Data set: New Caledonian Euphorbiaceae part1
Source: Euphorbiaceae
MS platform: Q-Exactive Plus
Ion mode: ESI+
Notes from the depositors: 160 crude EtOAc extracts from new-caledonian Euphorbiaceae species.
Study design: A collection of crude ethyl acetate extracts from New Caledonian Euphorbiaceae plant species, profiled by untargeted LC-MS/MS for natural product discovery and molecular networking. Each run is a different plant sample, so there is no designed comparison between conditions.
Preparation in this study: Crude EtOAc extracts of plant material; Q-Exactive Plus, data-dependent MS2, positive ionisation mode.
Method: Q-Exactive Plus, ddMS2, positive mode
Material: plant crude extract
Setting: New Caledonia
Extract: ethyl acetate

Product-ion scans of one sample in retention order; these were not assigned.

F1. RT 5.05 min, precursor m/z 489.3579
95.0859 17
109.1014 12
119.0856 13
121.1016 13
133.1015 15
147.1169 18
163.1480 12
175.1479 14
177.1638 11
187.1483 29
201.1640 40
203.1788 13
205.1588 43
347.2583 18
373.2738 17
425.3405 13
443.3522 100
444.3549 20

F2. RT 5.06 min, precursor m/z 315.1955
69.0704 15
95.0857 35
119.0856 9
157.1012 25
169.1007 14
173.0963 27
181.1009 16
183.1165 28
195.1167 16
197.1324 54
199.1115 18
227.1430 12
241.1583 15
251.1795 100
253.1956 38
269.1896 45
297.1833 31
315.1956 26

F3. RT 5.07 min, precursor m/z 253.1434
135.0800 3
151.0751 4
152.0830 7
165.0909 60
166.0944 3
178.0623 14
179.1063 6
182.0936 11
183.1015 5
192.0779 11
192.1144 4
193.0858 29
204.1142 10
205.0860 8
207.1378 36
220.1092 100
221.1122 6
235.1327 32

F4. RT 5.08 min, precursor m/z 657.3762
86.9798 2
147.1178 2
153.8880 2
187.0359 15
322.3114 2
504.1508 2
548.4362 2
613.3871 19
657.3764 100

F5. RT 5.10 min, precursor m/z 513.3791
58.9873 2
84.9646 2
85.0722 2
107.0853 3
121.1014 4
135.0056 2
145.1015 3
147.1163 3
173.1341 3
175.1478 3
176.0285 2
201.1625 4
290.0955 2
400.6672 2
489.3930 2
513.3724 100

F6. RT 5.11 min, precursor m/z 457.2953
95.0859 15
107.0860 9
109.1014 10
119.0859 9
121.1013 12
123.1169 7
135.1171 15
149.1326 8
159.1169 7
173.1327 7
175.1479 10
189.1637 10
303.1948 32
365.2838 15
393.2783 10
411.2894 100
412.2925 18
457.2937 24

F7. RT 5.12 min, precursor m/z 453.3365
95.0859 92
107.0857 75
109.1013 77
119.0856 89
121.1013 72
133.1012 66
145.1010 63
147.1167 48
159.1168 73
161.1322 42
163.1481 50
173.1324 57
175.1480 71
187.1479 67
189.1638 60
201.1635 100
203.1793 45
215.1795 58

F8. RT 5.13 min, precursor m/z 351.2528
57.0340 18
57.0705 32
67.0548 25
71.0860 34
81.0702 26
85.1016 100
91.0547 23
93.0702 24
95.0858 35
99.0808 18
107.0491 18
107.0857 16
113.0961 43
119.0858 15
121.1012 15
135.1167 15
147.1165 14
165.1272 42

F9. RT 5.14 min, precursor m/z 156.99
72.9376 2
74.9380 31
78.9975 3
92.9483 11
97.0078 6
106.9921 14
110.0713 3
113.9639 2
115.9641 100
116.9728 2
125.0024 18
133.9745 19

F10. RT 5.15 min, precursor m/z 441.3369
81.0703 73
83.0860 11
95.0858 98
107.0857 16
109.1014 42
119.0857 11
121.1012 21
123.1168 43
133.1011 11
135.1168 17
137.1324 100
147.1166 12
149.1323 15
177.1274 12
185.1324 12
187.1479 13
199.1480 12
215.1426 19

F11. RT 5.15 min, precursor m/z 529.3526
95.0859 44
105.0702 40
107.0857 37
119.0856 39
121.1014 40
133.1014 48
135.1169 34
147.1166 46
159.1169 29
173.1326 31
175.1481 56
187.1477 45
189.1637 79
215.1427 31
217.1581 55
293.1745 48
483.3440 37
529.3518 100

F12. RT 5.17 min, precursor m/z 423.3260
81.0704 62
95.0859 100
105.0702 39
107.0858 53
109.1014 84
119.0857 47
121.1013 62
123.1169 54
133.1012 61
135.1168 46
147.1168 47
159.1167 39
161.1324 39
185.1324 38
187.1480 86
189.1637 50
213.1640 41
377.3201 56
